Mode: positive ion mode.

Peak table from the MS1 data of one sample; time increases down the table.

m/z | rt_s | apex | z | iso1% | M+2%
577.545 | 968 | 5.5e1 | - | - | -
556.572 | 968 | 5.2e1 | - | - | -
656.619 | 968 | 4.7e1 | - | - | -
700.668 | 968 | 3.9e1 | - | - | -
573.505 | 968 | 3.5e1 | - | - | -
547.491 | 968 | 3.2e1 | - | - | -
721.737 | 968 | 1.8e1 | - | - | -
551.531 | 969 | 6.0e1 | - | - | -
680.680 | 969 | 5.2e1 | - | - | -
496.484 | 969 | 5.2e1 | - | - | -
654.578 | 969 | 2.5e1 | - | - | -
613.526 | 969 | 2.5e1 | - | - | -
186.986 | 969 | 2.4e1 | - | - | -
495.476 | 969 | 2.0e1 | - | - | -
591.561 | 969 | 7.2e1 | - | - | -
686.651 | 969 | 5.2e1 | - | - | -
706.704 | 969 | 4.9e1 | - | - | -
702.689 | 969 | 4.6e1 | - | - | -
675.662 | 969 | 3.7e1 | - | - | -
612.630 | 969 | 3.1e1 | - | - | -
243.887 | 969 | 1.9e1 | - | - | -
529.451 | 969 | 1.6e1 | - | - | -
633.600 | 970 | 5.5e1 | - | - | -
506.466 | 970 | 4.7e1 | - | - | -
677.668 | 970 | 4.6e1 | - | - | -
532.487 | 970 | 4.4e1 | - | - | -
683.609 | 970 | 2.7e1 | - | - | -
436.380 | 970 | 2.1e1 | - | - | -
503.431 | 970 | 1.9e1 | - | - | -
565.553 | 970 | 6.6e1 | - | - | -
265.965 | 970 | 5.7e1 | - | - | -
672.634 | 970 | 5.7e1 | - | - | -
651.645 | 970 | 5.0e1 | - | - | -
657.608 | 970 | 4.3e1 | - | - | -
507.462 | 970 | 2.9e1 | - | - | -
557.577 | 970 | 2.1e1 | - | - | -
113.012 | 970 | 1.8e1 | - | - | -
469.928 | 970 | 1.6e1 | - | - | -
512.513 | 971 | 7.1e1 | - | - | -
625.632 | 971 | 3.9e1 | - | - | -
103.957 | 971 | 2.4e1 | - | - | -
519.461 | 971 | 2.3e1 | - | - | -
555.429 | 971 | 1.5e1 | - | - | -
605.577 | 971 | 6.4e1 | - | - | -
549.506 | 971 | 4.1e1 | - | - | -
157.082 | 971 | 3.7e1 | - | - | -
679.680 | 971 | 3.2e1 | - | - | -
732.720 | 971 | 3.1e1 | - | - | -
129.991 | 971 | 2.7e1 | - | - | -
142.989 | 971 | 2.1e1 | - | - | -
452.411 | 971 | 1.9e1 | - | - | -
326.887 | 971 | 1.1e1 | - | - | -
600.543 | 972 | 5.8e1 | - | - | -
407.327 | 972 | 3.1e1 | - | - | -
617.571 | 972 | 5.4e1 | - | - | -
631.595 | 972 | 5.2e1 | - | - | -
586.524 | 972 | 5.0e1 | - | - | -
338.345 | 972 | 4.4e1 | - | - | -
571.503 | 972 | 2.5e1 | - | - | -
731.735 | 972 | 2.1e1 | - | - | -
658.626 | 973 | 6.6e1 | - | - | -
520.482 | 973 | 5.4e1 | - | - | -
643.594 | 973 | 5.0e1 | - | - | -
693.707 | 973 | 3.7e1 | - | - | -
541.556 | 973 | 3.5e1 | - | - | -
598.625 | 973 | 3.3e1 | - | - | -
726.678 | 973 | 3.2e1 | - | - | -
566.886 | 973 | 2.8e1 | - | - | -
697.639 | 973 | 2.5e1 | - | - | -
486.495 | 973 | 1.8e1 | - | - | -
326.870 | 973 | 1.4e1 | - | - | -
642.596 | 973 | 6.2e1 | - | - | -
603.560 | 973 | 5.7e1 | - | - | -
708.710 | 973 | 4.1e1 | - | - | -
665.670 | 973 | 3.8e1 | - | - | -
689.667 | 973 | 3.5e1 | - | - | -
601.540 | 973 | 3.2e1 | - | - | -
498.899 | 973 | 2.2e1 | - | - | -
609.610 | 974 | 6.8e1 | - | - | -
633.607 | 974 | 6.4e1 | - | - | -
542.559 | 974 | 4.7e1 | - | - | -
157.085 | 974 | 3.8e1 | - | - | -
685.440 | 974 | 2.2e1 | - | - | -
713.667 | 974 | 1.9e1 | - | - | -
535.498 | 974 | 4.2e1 | - | - | -
362.930 | 974 | 3.8e1 | - | - | -
511.501 | 974 | 3.7e1 | - | - | -
186.978 | 974 | 2.4e1 | - | - | -
740.685 | 974 | 2.2e1 | - | - | -
112.515 | 974 | 1.8e1 | - | - | -
658.612 | 975 | 6.7e1 | - | - | -
674.652 | 975 | 6.7e1 | - | - | -
510.505 | 975 | 5.4e1 | - | - | -
413.277 | 975 | 3.4e1 | - | - | -
435.318 | 975 | 1.8e1 | - | - | -
149.931 | 975 | 1.6e1 | - | - | -
621.615 | 975 | 7.1e1 | - | - | -
680.683 | 975 | 5.7e1 | - | - | -
700.671 | 975 | 5.0e1 | - | - | -
667.683 | 975 | 2.5e1 | - | - | -
485.362 | 975 | 2.5e1 | - | - | -
702.857 | 975 | 2.2e1 | - | - | -
838.815 | 975 | 2.1e1 | - | - | -
870.784 | 975 | 1.4e1 | - | - | -
686.641 | 976 | 5.7e1 | - | - | -
184.984 | 976 | 3.7e1 | - | - | -
659.607 | 976 | 3.7e1 | - | - | -
559.484 | 976 | 3.1e1 | - | - | -
726.683 | 976 | 3.0e1 | - | - | -
748.743 | 976 | 2.4e1 | - | - | -
115.089 | 976 | 1.8e1 | - | - | -
469.446 | 976 | 1.5e1 | - | - | -
628.582 | 976 | 5.7e1 | - | - | -
601.531 | 976 | 5.1e1 | - | - | -
671.624 | 976 | 3.2e1 | - | - | -
498.903 | 976 | 3.0e1 | - | - | -
466.433 | 976 | 2.9e1 | - | - | -
760.757 | 976 | 2.7e1 | - | - | -
553.542 | 977 | 6.5e1 | - | - | -
546.497 | 977 | 6.0e1 | - | - | -
146.982 | 977 | 4.9e1 | - | - | -
706.690 | 977 | 4.5e1 | - | - | -
675.653 | 977 | 3.5e1 | - | - | -
599.520 | 977 | 3.1e1 | - | - | -
533.487 | 977 | 2.5e1 | - | - | -
636.130 | 977 | 1.8e1 | - | - | -
678.680 | 977 | 6.8e1 | - | - | -
570.596 | 977 | 5.9e1 | - | - | -
523.504 | 977 | 3.9e1 | - | - | -
643.580 | 977 | 3.8e1 | - | - | -
140.995 | 977 | 2.8e1 | - | - | -
500.513 | 977 | 2.3e1 | - | - | -
699.640 | 977 | 2.2e1 | - | - | -
510.494 | 978 | 7.3e1 | - | - | -
672.630 | 978 | 5.8e1 | - | - | -
642.588 | 978 | 5.2e1 | - | - | -
549.517 | 978 | 5.0e1 | - | - | -
555.572 | 978 | 3.7e1 | - | - | -
143.069 | 978 | 1.8e1 | - | - | -
737.664 | 978 | 1.5e1 | - | - | -
462.854 | 978 | 1.2e1 | - | - | -
526.528 | 978 | 7.2e1 | - | - | -
637.635 | 978 | 6.8e1 | - | - | -
496.488 | 978 | 5.9e1 | - | - | -
600.552 | 978 | 5.3e1 | - | - | -
647.624 | 978 | 5.2e1 | - | - | -
519.470 | 978 | 2.8e1 | - | - | -
703.698 | 978 | 2.8e1 | - | - | -
470.469 | 978 | 2.6e1 | - | - | -
182.965 | 978 | 2.0e1 | - | - | -
457.327 | 978 | 1.7e1 | - | - | -
217.107 | 978 | 1.6e1 | - | - | -
442.427 | 978 | 1.3e1 | - | - | -
498.503 | 979 | 5.6e1 | - | - | -
508.490 | 979 | 5.3e1 | - | - | -
649.629 | 979 | 5.0e1 | - | - | -
684.632 | 979 | 4.6e1 | - | - | -
691.682 | 979 | 3.9e1 | - | - | -
584.611 | 979 | 3.8e1 | - | - | -
544.482 | 979 | 2.5e1 | - | - | -
103.960 | 979 | 2.5e1 | - | - | -
427.316 | 979 | 2.0e1 | - | - | -
336.323 | 979 | 1.6e1 | - | - | -
112.519 | 979 | 1.5e1 | - | - | -
637.643 | 979 | 7.2e1 | - | - | -
679.684 | 979 | 4.6e1 | - | - | -
651.655 | 979 | 4.6e1 | - | - | -
598.616 | 979 | 3.7e1 | - | - | -
492.460 | 979 | 2.8e1 | - | - | -
513.517 | 979 | 2.5e1 | - | - | -
147.934 | 979 | 2.3e1 | - | - | -
491.428 | 979 | 1.7e1 | - | - | -
619.598 | 980 | 6.3e1 | - | - | -
631.582 | 980 | 5.5e1 | - | - | -
586.532 | 980 | 5.4e1 | - | - | -
641.588 | 980 | 3.5e1 | - | - | -
443.338 | 980 | 3.4e1 | - | - | -
514.523 | 980 | 2.8e1 | - | - | -
464.428 | 980 | 2.1e1 | - | - | -
490.434 | 980 | 2.1e1 | - | - | -
458.457 | 980 | 1.9e1 | - | - | -
670.628 | 980 | 4.7e1 | - | - | -
587.524 | 980 | 3.7e1 | - | - | -
573.521 | 980 | 3.3e1 | - | - | -
702.858 | 980 | 2.2e1 | - | - | -
567.565 | 981 | 7.5e1 | - | - | -
613.548 | 981 | 4.3e1 | - | - | -
597.605 | 981 | 3.8e1 | - | - | -
184.986 | 981 | 3.6e1 | - | - | -
143.956 | 981 | 2.4e1 | - | - | -
736.744 | 981 | 2.1e1 | - | - | -
621.605 | 981 | 6.7e1 | - | - | -
688.658 | 981 | 5.2e1 | - | - | -
537.514 | 981 | 4.8e1 | - | - | -
362.922 | 981 | 3.7e1 | - | - | -
611.501 | 981 | 1.6e1 | - | - | -
170.094 | 981 | 1.5e1 | - | - | -
186.983 | 981 | 1.4e1 | - | - | -
579.558 | 982 | 7.3e1 | - | - | -
644.599 | 982 | 6.8e1 | - | - | -
593.588 | 982 | 6.7e1 | - | - | -
556.578 | 982 | 5.0e1 | - | - | -
701.665 | 982 | 4.0e1 | - | - | -
687.654 | 982 | 3.7e1 | - | - | -
670.613 | 982 | 3.6e1 | - | - | -
756.684 | 982 | 1.5e1 | - | - | -
615.560 | 982 | 4.9e1 | - | - | -
679.689 | 982 | 4.2e1 | - | - | -
407.326 | 982 | 3.1e1 | - | - | -
566.882 | 982 | 3.0e1 | - | - | -
685.643 | 982 | 2.8e1 | - | - | -
170.098 | 982 | 2.0e1 | - | - | -
102.127 | 982 | 1.7e1 | - | - | -
605.573 | 983 | 6.9e1 | - | - | -
658.617 | 983 | 6.9e1 | - | - | -
430.911 | 983 | 6.6e1 | - | - | -
265.965 | 983 | 6.2e1 | - | - | -
549.512 | 983 | 5.2e1 | - | - | -
629.575 | 983 | 4.8e1 | - | - | -
484.483 | 983 | 4.4e1 | - | - | -
689.681 | 983 | 3.2e1 | - | - | -
599.530 | 983 | 3.2e1 | - | - | -
693.701 | 983 | 3.0e1 | - | - | -
712.668 | 983 | 2.7e1 | - | - | -
676.667 | 983 | 6.8e1 | - | - | -
645.611 | 983 | 5.0e1 | - | - | -
693.679 | 983 | 3.6e1 | - | - | -
115.086 | 983 | 2.6e1 | - | - | -
626.662 | 983 | 2.6e1 | - | - | -
478.433 | 983 | 2.3e1 | - | - | -
543.453 | 983 | 2.0e1 | - | - | -
745.720 | 983 | 1.9e1 | - | - | -
145.955 | 983 | 1.6e1 | - | - | -
716.684 | 984 | 3.7e1 | - | - | -
680.574 | 984 | 2.4e1 | - | - | -
504.446 | 984 | 2.4e1 | - | - | -
136.026 | 984 | 1.9e1 | - | - | -
384.351 | 984 | 1.4e1 | - | - | -
539.538 | 984 | 5.2e1 | - | - | -
533.479 | 984 | 3.6e1 | - | - | -
147.939 | 984 | 1.6e1 | - | - | -
623.628 | 985 | 6.1e1 | - | - | -
666.672 | 985 | 6.0e1 | - | - | -
591.563 | 985 | 5.8e1 | - | - | -
508.482 | 985 | 5.3e1 | - | - | -
702.676 | 985 | 5.0e1 | - | - | -
701.650 | 985 | 3.1e1 | - | - | -
355.280 | 985 | 2.5e1 | - | - | -
140.998 | 985 | 2.2e1 | - | - | -
105.956 | 985 | 1.6e1 | - | - | -
563.536 | 985 | 5.5e1 | - | - | -
714.682 | 985 | 4.2e1 | - | - | -
673.633 | 985 | 3.6e1 | - | - | -
399.301 | 985 | 3.5e1 | - | - | -
528.549 | 985 | 3.3e1 | - | - | -
313.233 | 985 | 2.6e1 | - | - | -
731.675 | 985 | 2.4e1 | - | - | -
468.442 | 985 | 2.1e1 | - | - | -
430.289 | 985 | 2.0e1 | - | - | -
112.517 | 985 | 1.2e1 | - | - | -
664.663 | 986 | 6.9e1 | - | - | -
692.689 | 986 | 5.1e1 | - | - | -
551.540 | 986 | 5.0e1 | - | - | -
669.606 | 986 | 3.5e1 | - | - | -
641.561 | 986 | 3.3e1 | - | - | -
518.463 | 986 | 3.2e1 | - | - | -
544.467 | 986 | 3.2e1 | - | - | -
103.957 | 986 | 2.8e1 | - | - | -
639.549 | 986 | 2.2e1 | - | - | -
676.658 | 986 | 6.9e1 | - | - | -
690.686 | 986 | 6.2e1 | - | - | -
656.611 | 986 | 5.9e1 | 1 | 55 | -
509.493 | 986 | 2.4e1 | - | - | -
571.484 | 986 | 2.3e1 | - | - | -
430.917 | 987 | 7.2e1 | - | - | -
645.598 | 987 | 5.1e1 | - | - | -
793.562 | 987 | 4.1e1 | - | - | -
519.462 | 987 | 2.2e1 | - | - | -
466.420 | 987 | 2.1e1 | - | - | -
327.242 | 987 | 1.7e1 | - | - | -
522.502 | 987 | 6.5e1 | - | - | -
686.652 | 987 | 5.9e1 | - | - | -
603.556 | 987 | 5.8e1 | - | - | -
304.974 | 987 | 1.9e1 | - | - | -
526.530 | 988 | 6.5e1 | - | - | -
508.487 | 988 | 5.6e1 | - | - | -
661.638 | 988 | 5.3e1 | - | - | -
680.698 | 988 | 4.7e1 | - | - | -
615.548 | 988 | 4.7e1 | - | - | -
523.495 | 988 | 3.9e1 | - | - | -
558.501 | 988 | 3.7e1 | - | - | -
698.669 | 988 | 3.0e1 | - | - | -
708.735 | 988 | 2.1e1 | - | - | -
607.597 | 988 | 7.5e1 | - | - | -
520.488 | 988 | 5.3e1 | - | - | -
704.686 | 988 | 4.7e1 | - | - | -
647.618 | 988 | 4.7e1 | - | - | -
682.646 | 988 | 4.1e1 | - | - | -
718.724 | 988 | 3.9e1 | - | - | -
157.083 | 988 | 3.6e1 | - | - | -
469.927 | 988 | 3.5e1 | - | - | -
720.723 | 988 | 3.5e1 | - | - | -
685.623 | 988 | 3.3e1 | - | - | -
507.462 | 988 | 2.2e1 | - | - | -
574.528 | 989 | 7.0e1 | - | - | -
589.545 | 989 | 5.0e1 | - | - | -
532.483 | 989 | 4.5e1 | - | - | -
728.686 | 989 | 3.0e1 | - | - | -
487.366 | 989 | 2.9e1 | - | - | -
744.581 | 989 | 2.8e1 | - | - | -
727.685 | 989 | 1.9e1 | - | - | -
102.129 | 989 | 1.5e1 | - | - | -
503.423 | 989 | 1.3e1 | - | - | -
635.611 | 989 | 6.9e1 | - | - | -
512.514 | 989 | 6.0e1 | 1 | 50 | -
539.523 | 989 | 4.7e1 | - | - | -
749.537 | 989 | 4.6e1 | - | - | -
634.875 | 989 | 2.8e1 | - | - | -
480.454 | 989 | 2.6e1 | - | - | -
534.499 | 990 | 6.7e1 | - | - | -
619.596 | 990 | 6.6e1 | - | - | -
675.658 | 990 | 4.5e1 | - | - | -
542.554 | 990 | 3.4e1 | - | - | -
511.501 | 990 | 3.4e1 | - | - | -
545.477 | 990 | 3.4e1 | - | - | -
421.332 | 990 | 2.2e1 | - | - | -
478.440 | 990 | 2.1e1 | - | - | -
186.150 | 990 | 1.9e1 | - | - | -
605.904 | 990 | 1.5e1 | - | - | -
537.916 | 990 | 1.1e1 | - | - | -
595.596 | 990 | 7.4e1 | - | - | -
265.964 | 990 | 7.3e1 | - | - | -
651.643 | 990 | 4.7e1 | - | - | -
710.658 | 990 | 2.7e1 | - | - | -
483.477 | 990 | 2.4e1 | - | - | -
645.608 | 991 | 5.3e1 | - | - | -
677.653 | 991 | 4.3e1 | - | - | -
700.677 | 991 | 4.0e1 | - | - | -
492.442 | 991 | 3.0e1 | - | - | -
357.262 | 991 | 1.5e1 | - | - | -
581.581 | 991 | 7.3e1 | - | - | -
631.590 | 991 | 6.0e1 | - | - | -
510.496 | 991 | 5.9e1 | - | - | -
686.660 | 991 | 4.9e1 | - | - | -
569.577 | 991 | 4.9e1 | - | - | -
537.516 | 991 | 4.7e1 | - | - | -
558.490 | 991 | 4.2e1 | - | - | -
496.477 | 991 | 4.2e1 | - | - | -
705.513 | 991 | 4.1e1 | - | - | -
870.775 | 991 | 1.8e1 | - | - | -
565.541 | 992 | 5.8e1 | - | - | -
146.982 | 992 | 4.9e1 | - | - | -
655.591 | 992 | 3.7e1 | - | - | -
476.433 | 992 | 1.3e1 | - | - | -
664.673 | 992 | 7.1e1 | - | - | -
581.570 | 992 | 6.9e1 | - | - | -
678.686 | 992 | 6.0e1 | - | - | -
698.647 | 992 | 5.0e1 | - | - | -
589.532 | 992 | 4.5e1 | - | - | -
338.345 | 992 | 4.1e1 | - | - | -
629.567 | 992 | 3.7e1 | - | - | -
708.717 | 992 | 3.4e1 | - | - | -
401.936 | 992 | 2.8e1 | - | - | -
326.878 | 992 | 2.3e1 | - | - | -
147.933 | 992 | 2.3e1 | - | - | -
516.468 | 992 | 1.7e1 | - | - | -
688.661 | 993 | 6.2e1 | - | - | -
665.670 | 993 | 5.4e1 | - | - | -
600.535 | 993 | 5.0e1 | - | - | -
397.324 | 993 | 5.0e1 | - | - | -
494.470 | 993 | 4.3e1 | - | - | -
532.487 | 993 | 3.9e1 | - | - | -
480.446 | 993 | 3.0e1 | - | - | -
605.892 | 993 | 2.4e1 | - | - | -
136.024 | 993 | 2.4e1 | - | - | -
488.414 | 993 | 2.2e1 | - | - | -
588.551 | 993 | 7.0e1 | - | - | -
589.542 | 993 | 5.6e1 | - | - | -
508.481 | 993 | 4.8e1 | - | - | -
566.890 | 993 | 3.8e1 | - | - | -
691.698 | 993 | 3.5e1 | - | - | -
129.990 | 993 | 3.4e1 | - | - | -
537.901 | 993 | 2.6e1 | - | - | -
102.092 | 993 | 2.1e1 | - | - | -
624.192 | 993 | 1.8e1 | - | - | -
605.575 | 994 | 6.8e1 | - | - | -
692.687 | 994 | 6.3e1 | - | - | -
496.482 | 994 | 5.9e1 | - | - | -
639.651 | 994 | 4.7e1 | - | - | -
612.635 | 994 | 3.5e1 | - | - | -
504.443 | 994 | 2.4e1 | - | - | -
652.649 | 994 | 7.1e1 | - | - | -
610.179 | 994 | 5.6e1 | - | - | -
601.540 | 994 | 5.2e1 | - | - | -
716.687 | 994 | 3.9e1 | - | - | -
682.650 | 994 | 3.6e1 | - | - | -
654.696 | 994 | 2.5e1 | - | - | -
143.963 | 994 | 1.9e1 | - | - | -
184.982 | 994 | 1.7e1 | - | - | -
301.139 | 994 | 1.4e1 | - | - | -
